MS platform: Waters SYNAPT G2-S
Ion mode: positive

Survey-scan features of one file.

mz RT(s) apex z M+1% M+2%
819.3990 778 1.8e3 - - -
823.3824 778 1.8e3 - - -
623.3160 778 1.5e3 - - -
840.4006 778 1.4e3 - - -
833.2400 782 4.6e3 - - -
147.1133 782 4.4e3 - - -
814.4090 782 3.0e3 - - -
843.4108 782 1.7e3 - - -
812.5541 785 4.6e3 - - -
210.0889 785 3.6e3 - - -
778.3846 791 7.6e3 - - -
833.8581 791 1.7e3 - - -
849.4227 794 2.7e3 - - -
259.1286 799 7.3e3 - - -
277.1392 799 6.8e3 - - -
832.9614 808 3.7e3 - - -
848.6944 808 3.1e3 - - -
832.2517 808 2.8e3 - - -
615.3471 815 3.4e3 - - -
832.1508 821 5.4e3 - - -
824.6408 821 4.2e3 - - -
814.1532 821 3.6e3 - - -
842.1474 824 5.2e3 - - -
847.4076 824 5.2e3 - - -
803.2319 824 4.5e3 - - -
849.1069 824 4.5e3 - - -
847.5629 824 4.5e3 - - -
841.4915 824 4.4e3 - - -
793.3927 824 4.2e3 - - -
843.6118 824 4.2e3 - - -
832.9072 824 4.1e3 - - -
836.4094 824 3.8e3 - - -
842.7517 824 3.5e3 - - -
843.8990 824 3.3e3 - - -
783.4896 824 3.3e3 - - -
803.9568 824 3.3e3 - - -
802.4306 824 2.9e3 - - -
786.1900 829 6.0e3 - - -
767.0019 829 4.9e3 - - -
807.2932 829 4.6e3 - - -
797.3861 829 4.6e3 - - -
802.0915 829 4.3e3 - - -
838.5980 829 4.3e3 - - -
801.9035 829 4.0e3 - - -
841.9509 829 3.9e3 - - -
802.0499 829 3.9e3 - - -
848.4585 829 3.8e3 - - -
802.0043 829 3.7e3 - - -
798.1983 829 3.6e3 - - -
803.8127 829 3.5e3 - - -
808.3850 829 3.5e3 - - -
836.2361 829 3.2e3 - - -
824.5008 829 3.2e3 - - -
768.1844 829 2.8e3 - - -
785.9944 833 8.3e3 - - -
763.2811 833 7.8e3 - - -
766.8792 833 6.2e3 - - -
807.3932 833 5.9e3 - - -
841.5987 833 5.7e3 - - -
832.6519 833 5.3e3 2 100 -
846.1516 833 5.3e3 - - -
841.2506 833 5.2e3 - - -
841.6574 833 4.1e3 - - -
842.5587 833 3.9e3 - - -
841.6877 833 3.7e3 - - -
841.4063 838 7.2e3 2 99 -
785.5932 838 6.2e3 - - -
840.7648 838 5.8e3 - - -
840.1967 838 5.1e3 2 72 -
806.1990 838 4.9e3 - - -
801.3765 838 4.6e3 - - -
846.4588 838 4.2e3 - - -
765.1323 838 4.1e3 - - -
800.2961 838 4.0e3 - - -
800.1424 838 3.9e3 3 161 -
801.2762 838 3.9e3 - - -
765.0522 838 3.8e3 - - -
799.2329 838 3.4e3 - - -
809.8901 842 7.7e3 - - -
808.7899 842 7.1e3 - - -
809.1522 842 6.4e3 - - -
800.3840 842 6.0e3 - - -
808.1977 842 3.7e3 - - -
770.2321 842 3.7e3 - - -
766.7592 842 3.2e3 - - -
808.8900 845 8.8e3 - - -
808.8511 845 8.0e3 - - -
809.0467 845 7.4e3 1 62 -
809.9473 845 5.1e3 - - -
770.3758 845 4.2e3 - - -
844.6322 845 3.1e3 - - -
809.6910 851 6.3e3 - - -
763.7867 851 3.3e3 - - -
846.0739 854 4.7e3 - - -
805.4416 854 3.2e3 - - -
808.5922 854 2.6e3 - - -
841.7694 859 3.6e3 - - -
837.4273 859 2.9e3 - - -
784.9405 863 6.2e3 - - -
848.3594 863 5.2e3 - - -
814.6043 863 4.7e3 - - -
833.2456 863 4.6e3 - - -
791.9112 868 5.6e3 3 139 -
833.6494 868 3.6e3 - - -
810.4008 868 3.4e3 - - -
845.2441 868 3.4e3 - - -
844.4098 868 3.2e3 - - -
803.9981 868 2.5e3 - - -
845.4471 868 2.5e3 - - -
678.9205 872 4.9e3 - - -
845.7616 872 3.8e3 2 108 -
848.1543 872 3.8e3 2 60 -
821.1700 872 2.7e3 - - -
817.6879 872 2.5e3 - - -
846.1682 875 5.6e3 - - -
820.5743 875 3.5e3 - - -
803.8047 875 3.4e3 - - -
848.9993 875 3.3e3 - - -
847.4301 880 3.8e3 - - -
822.4426 880 3.5e3 - - -
769.5112 880 3.3e3 - - -
845.4094 880 3.2e3 - - -
825.7610 880 2.4e3 - - -
844.4486 880 2.4e3 - - -
845.8587 884 6.6e3 2 60 -
814.4819 884 3.8e3 - - -
769.4269 884 3.5e3 - - -
817.4054 884 3.5e3 - - -
815.4127 884 3.4e3 - - -
842.3464 884 3.3e3 - - -
849.5715 884 3.1e3 - - -
705.3022 884 2.8e3 - - -
828.4280 884 2.7e3 - - -
833.3658 884 2.6e3 - - -
846.0605 889 7.4e3 - - -
829.2448 889 3.8e3 - - -
848.0649 889 3.5e3 - - -
835.4192 889 3.3e3 - - -
846.4571 889 3.0e3 - - -
825.3098 889 2.7e3 - - -
845.5709 889 2.3e3 - - -
795.4129 889 1.9e3 - - -
770.5614 893 6.8e3 2 68 -
799.4084 893 4.0e3 - - -
819.1418 893 3.1e3 - - -
824.4196 893 2.7e3 - - -
771.1491 893 2.4e3 - - -
769.2366 898 6.6e3 - - -
845.8688 898 6.3e3 - - -
769.3269 898 5.8e3 - - -
705.0531 898 4.3e3 - - -
769.4181 898 4.2e3 - - -
705.2207 898 4.0e3 - - -
814.5113 898 3.2e3 - - -
845.7804 898 2.9e3 - - -
761.7336 898 2.5e3 3 105 -
845.4358 898 2.1e3 - - -
765.0877 902 5.9e3 - - -
769.0511 902 4.8e3 - - -
705.1349 902 4.5e3 - - -
816.4229 902 3.3e3 - - -
794.4238 902 3.1e3 - - -
843.4248 902 3.0e3 - - -
762.4033 902 2.2e3 - - -
769.1473 905 6.1e3 - - -
769.0646 905 3.6e3 - - -
830.9247 905 3.3e3 - - -
688.8897 905 3.2e3 - - -
748.1269 905 3.2e3 - - -
705.3908 905 2.6e3 - - -
704.9680 905 2.5e3 - - -
746.8058 905 2.3e3 - - -
846.5724 905 2.2e3 - - -
814.3245 910 7.9e3 - - -
845.9674 910 7.6e3 - - -
813.9620 910 7.2e3 - - -
814.4088 910 6.8e3 - - -
746.3033 910 6.2e3 3 100 -
828.7809 910 6.2e3 - - -
828.6950 910 5.7e3 - - -
746.4752 910 4.8e3 - - -
759.8032 910 4.7e3 3 85 -
746.7105 910 4.1e3 - - -
746.0481 910 3.9e3 - - -
759.7188 910 3.7e3 - - -
813.8768 910 3.7e3 3 86 -
688.9704 910 3.5e3 - - -
842.4304 910 2.9e3 - - -
816.2326 910 2.7e3 - - -
484.7528 910 2.7e3 - - -
832.8740 910 2.5e3 - - -
794.4078 910 2.4e3 - - -
746.2150 914 8.5e3 3 92 -
746.2955 914 8.5e3 3 73 -
829.0964 914 7.0e3 3 147 -
747.1897 914 5.6e3 - - -
828.8712 914 5.1e3 - - -
828.9603 914 4.6e3 - - -
759.9697 914 4.1e3 - - -
689.1963 914 3.6e3 - - -
